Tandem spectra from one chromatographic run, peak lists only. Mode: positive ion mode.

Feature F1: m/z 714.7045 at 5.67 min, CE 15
strong (>30%): 364.2203 602.1154 714.7130
medium (5-30%): 184.1057 197.0118 307.2263 406.3748 426.9714 431.7761 531.0898

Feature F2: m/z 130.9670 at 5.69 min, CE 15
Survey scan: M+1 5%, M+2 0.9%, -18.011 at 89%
strong (>30%): 97.9565 118.0636 118.9928

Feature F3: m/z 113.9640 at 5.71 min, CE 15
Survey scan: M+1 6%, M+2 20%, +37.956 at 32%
strong (>30%): 80.8850 98.0900 100.1358 103.9168

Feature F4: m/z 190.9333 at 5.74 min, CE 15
strong (>30%): 107.0476 112.0787 132.9001 134.0293 135.0483 135.1224 152.9740 176.8997 182.9372 187.0144

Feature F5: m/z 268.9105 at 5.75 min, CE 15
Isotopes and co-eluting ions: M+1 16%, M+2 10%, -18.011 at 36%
strong (>30%): 125.9920 134.9035 149.1810 150.9157 157.9345 166.0390 171.8751 192.8672 224.8875 228.8956

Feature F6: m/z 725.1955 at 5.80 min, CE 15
strong (>30%): 210.1119 217.0905 473.7584 536.2615 617.6056 624.6948 634.3324 674.6472 691.3251 716.9061

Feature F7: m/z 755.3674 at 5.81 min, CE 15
strong (>30%): 184.0724 229.9431 448.7133 475.2356 482.4822 503.5890 639.0711 646.3174 680.6661 746.3738

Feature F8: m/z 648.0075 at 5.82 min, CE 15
strong (>30%): 110.0747 184.0757 289.0990 449.6738 457.9157 463.8264 468.2538 514.2220 592.3010 634.8363

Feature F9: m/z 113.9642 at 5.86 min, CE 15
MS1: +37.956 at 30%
strong (>30%): 55.4941

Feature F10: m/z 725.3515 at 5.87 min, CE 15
strong (>30%): 337.1197 403.8813 436.1790 496.2229 581.7282 623.2826 634.1796 640.8293 688.5927 692.8493

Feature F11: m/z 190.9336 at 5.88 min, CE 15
strong (>30%): 69.9845 96.9618 107.0506 132.1749 135.0407 149.0949 149.9452 158.0742
medium (5-30%): 156.0422

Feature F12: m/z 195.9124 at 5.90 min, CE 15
strong (>30%): 55.8899 98.9838 120.9521 122.8323 136.0481 138.9517 150.0121 161.8799 171.8843 184.2076

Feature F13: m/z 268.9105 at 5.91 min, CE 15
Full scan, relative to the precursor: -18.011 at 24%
strong (>30%): 149.9041 155.8605 157.8754 185.8832 191.9329 192.8726 204.8848 210.8818 215.8773 244.1515

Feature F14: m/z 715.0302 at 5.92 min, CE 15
strong (>30%): 86.0960 526.2642 687.8461 715.0376
medium (5-30%): 682.3373 688.3343 696.5181 698.2739 708.0339 715.0215

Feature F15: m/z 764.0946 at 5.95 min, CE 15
strong (>30%): 70.0647 396.7313 437.2565 456.7314 481.2173 517.6896 541.1901 600.1083 649.8344 683.5846

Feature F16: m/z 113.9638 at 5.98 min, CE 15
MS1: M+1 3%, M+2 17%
strong (>30%): 56.9010 62.0491 70.0934 88.0919 111.0075

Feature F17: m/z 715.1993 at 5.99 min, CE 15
strong (>30%): 86.0960 327.0815 374.9315 443.0387 509.8978 552.0252 564.2746 635.0827 695.3657 715.1955

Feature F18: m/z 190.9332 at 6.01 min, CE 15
strong (>30%): 71.9286 104.9562 107.0466 132.9018 133.9052 135.0419 138.0669 140.9606 162.1521

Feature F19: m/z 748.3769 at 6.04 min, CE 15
strong (>30%): 712.6263 725.8842 744.2524 746.1221 746.3607 746.5701
medium (5-30%): 110.0709 724.9367 728.9653 746.3858

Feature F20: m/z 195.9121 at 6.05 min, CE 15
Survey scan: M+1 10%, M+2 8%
strong (>30%): 67.9356 72.9365 113.9628 124.9053 131.9059 138.9653 170.0609

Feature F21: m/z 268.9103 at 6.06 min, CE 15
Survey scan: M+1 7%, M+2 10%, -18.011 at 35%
strong (>30%): 132.9056 142.0399 142.8815 157.8898 182.9376 191.9207 198.9292 208.0970 210.8850 267.0030

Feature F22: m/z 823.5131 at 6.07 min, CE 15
strong (>30%): 120.0801 567.8286 601.0348 634.5861 660.3694 672.6795 751.0967 755.9258 800.4176 810.6237

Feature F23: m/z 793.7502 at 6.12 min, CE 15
strong (>30%): 129.1053 690.7106 692.8893 789.0518 790.3018 791.7090 791.8607 791.9739 792.1790 793.7450

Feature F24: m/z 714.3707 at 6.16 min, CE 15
strong (>30%): 72.0808 197.1072 249.1235 495.2311 508.2760 652.7057 690.5500 694.3652 697.0015 701.5223

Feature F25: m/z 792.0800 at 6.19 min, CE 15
strong (>30%): 378.7361 639.2066 690.8856 699.6312 712.1437 714.0054 756.8005 765.7455 788.0753 789.5216

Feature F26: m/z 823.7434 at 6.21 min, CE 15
strong (>30%): 131.0802 136.0747 189.0406 363.1985 588.5223 645.8371 648.1809 718.6627 739.0643 811.8157

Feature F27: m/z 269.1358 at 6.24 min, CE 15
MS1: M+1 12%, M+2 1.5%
strong (>30%): 54.9129 63.0323 70.0604 70.9380 71.9026 71.9490 71.9527 72.9453 116.1429 269.1367

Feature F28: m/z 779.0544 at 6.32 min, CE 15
strong (>30%): 53.9077 54.9657 63.0800 78.0232 80.9808 86.0963 120.0829 124.8503 184.0745 654.5171

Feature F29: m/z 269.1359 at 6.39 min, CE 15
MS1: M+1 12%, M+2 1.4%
strong (>30%): 158.9151 229.9157
medium (5-30%): 165.9771 171.9394 189.9403 196.9334 201.1621 231.9100 247.9295 265.7469

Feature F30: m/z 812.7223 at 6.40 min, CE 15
strong (>30%): 184.0733
medium (5-30%): 110.0724 124.9996 136.0772 185.0780 740.6802 785.4003 795.9769 805.6492 807.7540

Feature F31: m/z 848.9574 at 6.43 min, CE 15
strong (>30%): 110.0727 120.0807 136.0753 622.3371 686.6612 689.8621 772.6866 792.8286 812.7448 840.4120

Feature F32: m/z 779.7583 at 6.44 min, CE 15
strong (>30%): 184.0737 234.1540
medium (5-30%): 86.0963 125.0001 577.5137 599.5046 722.8173 723.4927 754.7856 759.0488

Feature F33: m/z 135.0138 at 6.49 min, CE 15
strong (>30%): 107.0507

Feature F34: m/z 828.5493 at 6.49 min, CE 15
strong (>30%): 212.0177 645.4791 645.4962 646.4866 769.4744 828.5428
medium (5-30%): 175.1923 576.7507 694.3223 770.4804

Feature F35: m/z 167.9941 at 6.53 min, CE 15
strong (>30%): 56.9655 61.0436 64.0243 66.0196 95.9245 96.0858 133.1712 159.8493 165.8369 167.9958

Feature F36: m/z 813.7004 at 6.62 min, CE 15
strong (>30%): 184.0733
medium (5-30%): 86.0963 105.0136 108.8534 185.0787 334.8293 697.0890 749.2355 758.5002 811.6405

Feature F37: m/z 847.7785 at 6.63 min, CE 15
strong (>30%): 349.7118 694.4841 777.6038 799.5045 803.1796 805.3886 806.9028 811.4221 825.4154 842.5482

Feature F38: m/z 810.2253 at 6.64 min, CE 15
strong (>30%): 184.0739
medium (5-30%): 86.0963 125.0003 185.0755 666.1647 724.3794
weak (<5%): 120.0829 635.0856 746.5427 808.5651

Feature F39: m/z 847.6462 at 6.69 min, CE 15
strong (>30%): 409.2359 595.7420 698.0056 769.4587 775.0220 786.0604 804.3865 812.0571 820.3272 844.0087

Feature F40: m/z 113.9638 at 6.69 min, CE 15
strong (>30%): 72.9368 91.6772

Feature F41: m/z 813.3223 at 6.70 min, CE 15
strong (>30%): 184.0739
medium (5-30%): 86.0972 667.1295 693.5679 777.6100
weak (<5%): 124.9993 402.7129 662.4525 709.6631 809.1580

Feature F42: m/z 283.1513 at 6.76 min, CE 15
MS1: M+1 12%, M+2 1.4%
strong (>30%): 72.9386 113.9649 134.0974 135.0977 171.8635 182.1248 190.8714 192.8669 198.0874 227.8896

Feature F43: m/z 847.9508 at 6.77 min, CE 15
strong (>30%): 86.0953 129.1032 635.5867 739.7856 759.5833 776.9906 782.5685 817.4187 838.2211 845.0365

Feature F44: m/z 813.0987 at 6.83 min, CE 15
strong (>30%): 184.0735
medium (5-30%): 86.0978
weak (<5%): 120.0817 125.0007 185.0775 237.1281 291.1565 381.1498 745.7256 751.5873

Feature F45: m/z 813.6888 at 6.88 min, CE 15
strong (>30%): 184.0732
medium (5-30%): 86.0970 178.1682 813.6916
weak (<5%): 125.0018 185.0777 332.1257 701.6754 722.4421 730.1876

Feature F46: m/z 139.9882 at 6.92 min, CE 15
strong (>30%): 59.9323 115.1982

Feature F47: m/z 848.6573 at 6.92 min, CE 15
strong (>30%): 86.0963 120.0821 427.2317 431.1996 464.2140 476.2477 696.4877 765.0275 772.6445 834.0777

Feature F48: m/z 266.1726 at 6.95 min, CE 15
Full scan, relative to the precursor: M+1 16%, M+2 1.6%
strong (>30%): 210.8674
medium (5-30%): 56.0429 69.0491 69.0933 75.9956 86.0188 113.8616 116.1568 151.9165 266.1732

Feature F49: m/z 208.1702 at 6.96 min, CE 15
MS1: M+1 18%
strong (>30%): 138.1055
medium (5-30%): 166.9894 167.0886
weak (<5%): 88.0189 129.9009 138.1542 149.9053 153.0373 167.0392 179.0670

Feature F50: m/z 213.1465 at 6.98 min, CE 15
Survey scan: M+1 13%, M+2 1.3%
strong (>30%): 72.9358 96.9598 100.9331 112.8504 136.8257 179.0404 189.0670 213.1451
medium (5-30%): 95.0868 155.0539

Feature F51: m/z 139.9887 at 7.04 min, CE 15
strong (>30%): 98.9605

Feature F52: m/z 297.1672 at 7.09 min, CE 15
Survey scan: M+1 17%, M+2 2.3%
strong (>30%): 105.0466 118.0957 143.1735 297.1628 297.1688
medium (5-30%): 118.9834 122.0627 141.1555 190.2247 246.7626

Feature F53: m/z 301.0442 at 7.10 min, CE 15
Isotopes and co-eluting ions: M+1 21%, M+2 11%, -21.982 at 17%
strong (>30%): 124.0341 216.0496 240.0476 293.8256
medium (5-30%): 91.0556 192.9145 225.1631 230.0328 237.1003 245.8794

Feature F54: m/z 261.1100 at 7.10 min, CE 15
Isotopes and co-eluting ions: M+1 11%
strong (>30%): 120.9152 122.0078 123.1081 133.9154 140.0515 143.0835 151.9237 151.9377 219.1077 261.1118

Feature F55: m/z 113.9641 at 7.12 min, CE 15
strong (>30%): 104.9872

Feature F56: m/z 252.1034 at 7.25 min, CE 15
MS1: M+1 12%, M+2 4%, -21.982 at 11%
strong (>30%): 108.0776 125.8717 132.9008 134.9169 141.0695 151.0448 171.8536 173.0454 209.1211 211.1434

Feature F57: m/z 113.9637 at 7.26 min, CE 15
strong (>30%): 67.0615

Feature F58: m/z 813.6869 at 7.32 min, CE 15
strong (>30%): 184.0741
medium (5-30%): 86.0962 163.8004 185.0757 813.6817
weak (<5%): 124.9992 304.9120 355.1609 654.4026 810.3781

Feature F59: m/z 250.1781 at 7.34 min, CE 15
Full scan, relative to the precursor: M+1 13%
strong (>30%): 96.9733 132.9041 133.9102 149.9085 150.9131 169.9909 220.0015
medium (5-30%): 99.1003 170.0756 177.0982

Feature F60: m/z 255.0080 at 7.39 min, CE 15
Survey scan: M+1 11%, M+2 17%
strong (>30%): 115.9665 116.0088 116.9524 145.1036 157.0988 166.9856 176.8624 196.1004 197.1167 197.1355

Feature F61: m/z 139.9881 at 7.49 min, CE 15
strong (>30%): 53.8502 95.9937 98.9865

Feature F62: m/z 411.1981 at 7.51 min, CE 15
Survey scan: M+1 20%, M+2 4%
strong (>30%): 208.7792 320.1067
medium (5-30%): 162.9467 216.1505 260.3085 301.7642 319.1916 373.0984
weak (<5%): 128.0651 245.8379

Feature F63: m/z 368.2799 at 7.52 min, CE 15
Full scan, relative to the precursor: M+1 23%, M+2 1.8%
strong (>30%): 132.0801 134.9579 154.0543 162.1014 178.9089 184.8865 240.0658 283.1573 295.0743 310.2694

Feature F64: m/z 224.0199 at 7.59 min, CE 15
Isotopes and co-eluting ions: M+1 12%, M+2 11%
strong (>30%): 96.0030 102.9548 104.0510 115.1320 123.0133 135.0126 156.8869 166.9851 177.0891 192.9818

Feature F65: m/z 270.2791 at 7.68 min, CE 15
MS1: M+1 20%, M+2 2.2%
strong (>30%): 270.2797
medium (5-30%): 53.9818 70.1009 76.9463 84.0251 173.9213 174.8945 182.8438 203.8217 241.0882

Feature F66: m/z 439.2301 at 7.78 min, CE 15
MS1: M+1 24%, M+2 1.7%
strong (>30%): 55.9848 151.1514 184.0724 199.1790 218.0099 239.9664 439.2253
medium (5-30%): 77.0382 181.9285 420.7711

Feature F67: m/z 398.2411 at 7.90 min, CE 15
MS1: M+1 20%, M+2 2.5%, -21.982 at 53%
strong (>30%): 398.2411
weak (<5%): 184.0737

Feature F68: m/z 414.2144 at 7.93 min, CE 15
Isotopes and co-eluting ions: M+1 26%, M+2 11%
strong (>30%): 91.0546 147.1211 173.8179 185.1354 236.9995 298.3078 326.0771 391.2013 392.6858 414.2200

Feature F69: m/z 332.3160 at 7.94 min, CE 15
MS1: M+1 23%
strong (>30%): 284.2944 332.3151
medium (5-30%): 88.0762 249.8780 285.2979 314.3028
weak (<5%): 119.0876 122.0796 232.8301 245.2982

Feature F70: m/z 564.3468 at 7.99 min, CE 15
strong (>30%): 564.3480
weak (<5%): 241.9460 331.1890 407.3714 463.6785 499.4572 524.6424 527.8236 545.0037 560.3260

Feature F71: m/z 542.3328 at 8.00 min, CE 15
strong (>30%): 542.3356
weak (<5%): 64.9784 219.0623 401.2590 413.4234 445.2769 447.2623 469.1181 486.8654 524.3174

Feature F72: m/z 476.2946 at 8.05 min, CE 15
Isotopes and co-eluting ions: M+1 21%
strong (>30%): 476.2946
weak (<5%): 104.0757 142.9903 185.0794 203.1794 238.1847 371.9831 419.2559 428.0255 448.4990

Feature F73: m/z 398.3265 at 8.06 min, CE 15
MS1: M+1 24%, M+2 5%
strong (>30%): 71.0147 85.0295 124.9999 184.0750 264.2685 321.2076 398.3323
medium (5-30%): 84.0830 219.2067 227.1299

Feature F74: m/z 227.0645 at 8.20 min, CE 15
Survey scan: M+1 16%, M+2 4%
strong (>30%): 115.0491 145.1434 149.0157 152.0661 157.0613 171.0792 178.0768 185.1079 210.1338 227.0671

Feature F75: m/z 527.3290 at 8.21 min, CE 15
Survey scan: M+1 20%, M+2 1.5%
strong (>30%): 527.3291
weak (<5%): 87.0462 316.9315 325.9028 493.4091

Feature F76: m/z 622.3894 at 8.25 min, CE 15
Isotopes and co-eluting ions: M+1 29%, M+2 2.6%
strong (>30%): 622.3887
medium (5-30%): 622.7095
weak (<5%): 621.4071 621.4197 622.3536 622.4240 622.7421 622.7900 622.8130

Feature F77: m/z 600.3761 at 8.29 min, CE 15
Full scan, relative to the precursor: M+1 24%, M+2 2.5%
strong (>30%): 600.3760
weak (<5%): 600.8358

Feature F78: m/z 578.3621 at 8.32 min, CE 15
strong (>30%): 578.3630
medium (5-30%): 578.6846
weak (<5%): 577.3933 578.3995

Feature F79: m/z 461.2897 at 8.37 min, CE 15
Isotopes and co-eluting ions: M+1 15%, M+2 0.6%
strong (>30%): 461.2899
weak (<5%): 184.0713 200.8662 207.1147 260.8719 291.1681 331.2082 364.4091 376.8580 419.4375

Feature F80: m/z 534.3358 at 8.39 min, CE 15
strong (>30%): 534.3362
weak (<5%): 475.2427

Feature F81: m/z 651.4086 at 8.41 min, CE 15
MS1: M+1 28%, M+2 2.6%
strong (>30%): 651.4089
weak (<5%): 651.6475 651.7330

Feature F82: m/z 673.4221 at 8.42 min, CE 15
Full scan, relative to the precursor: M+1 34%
strong (>30%): 673.4224
weak (<5%): 672.4055

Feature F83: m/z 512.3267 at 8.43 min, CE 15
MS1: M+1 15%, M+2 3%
strong (>30%): 512.3233
medium (5-30%): 457.2299
weak (<5%): 104.1080 311.2587

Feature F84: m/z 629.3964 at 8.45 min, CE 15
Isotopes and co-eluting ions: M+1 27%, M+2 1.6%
strong (>30%): 629.3964
weak (<5%): 89.0604

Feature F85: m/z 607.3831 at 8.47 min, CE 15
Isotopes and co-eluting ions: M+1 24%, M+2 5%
strong (>30%): 607.3839
weak (<5%): 607.7143

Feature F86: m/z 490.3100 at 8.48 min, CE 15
strong (>30%): 490.3102
medium (5-30%): 184.0741
weak (<5%): 79.0533 86.0970 104.1081 125.0004 166.0649 311.2565 471.2863 476.3103

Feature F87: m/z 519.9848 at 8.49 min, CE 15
strong (>30%): 184.0741
medium (5-30%): 86.0968 125.0002
weak (<5%): 98.9845 104.1073 166.0634 185.0774 519.9852

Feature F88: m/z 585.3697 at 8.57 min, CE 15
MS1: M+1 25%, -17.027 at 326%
strong (>30%): 585.3698
weak (<5%): 584.3604 584.6943

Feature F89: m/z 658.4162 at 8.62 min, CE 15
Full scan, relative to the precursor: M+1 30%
strong (>30%): 658.4167
weak (<5%): 89.0594

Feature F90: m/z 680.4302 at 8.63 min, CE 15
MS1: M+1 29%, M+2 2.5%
strong (>30%): 680.4296
medium (5-30%): 679.4577 680.7546
weak (<5%): 680.3453 680.4639

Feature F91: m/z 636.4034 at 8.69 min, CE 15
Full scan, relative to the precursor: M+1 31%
strong (>30%): 636.4045
medium (5-30%): 636.7268
weak (<5%): 635.4334 636.4389 636.5182 636.8626

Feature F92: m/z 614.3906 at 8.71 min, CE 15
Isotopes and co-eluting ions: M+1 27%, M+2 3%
strong (>30%): 614.3910
weak (<5%): 613.3855

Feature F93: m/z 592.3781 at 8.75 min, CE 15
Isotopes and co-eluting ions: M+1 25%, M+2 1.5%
strong (>30%): 592.3784
weak (<5%): 591.3987 591.4122 592.4124 592.6998

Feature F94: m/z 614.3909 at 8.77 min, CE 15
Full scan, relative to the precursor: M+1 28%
strong (>30%): 614.3904
weak (<5%): 104.1071 120.8920 305.9770 592.7053

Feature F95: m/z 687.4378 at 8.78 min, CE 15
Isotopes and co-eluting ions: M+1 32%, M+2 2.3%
strong (>30%): 687.4385
weak (<5%): 686.0960 686.4216 687.8489

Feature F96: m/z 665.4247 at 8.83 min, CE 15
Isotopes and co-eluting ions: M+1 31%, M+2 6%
strong (>30%): 665.4255
weak (<5%): 665.6533

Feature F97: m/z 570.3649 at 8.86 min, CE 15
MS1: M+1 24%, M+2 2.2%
strong (>30%): 570.3644
weak (<5%): 104.1080 184.0733

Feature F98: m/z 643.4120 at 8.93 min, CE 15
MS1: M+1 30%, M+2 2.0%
strong (>30%): 643.4112
weak (<5%): 104.1084 305.9785 335.1234 641.7347

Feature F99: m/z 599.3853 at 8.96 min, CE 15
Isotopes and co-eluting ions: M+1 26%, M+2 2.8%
strong (>30%): 599.3856
weak (<5%): 598.0400 598.3799

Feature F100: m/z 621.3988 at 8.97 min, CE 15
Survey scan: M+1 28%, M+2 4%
strong (>30%): 621.3989
weak (<5%): 621.4430

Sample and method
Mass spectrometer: Waters SYNAPT G2-S
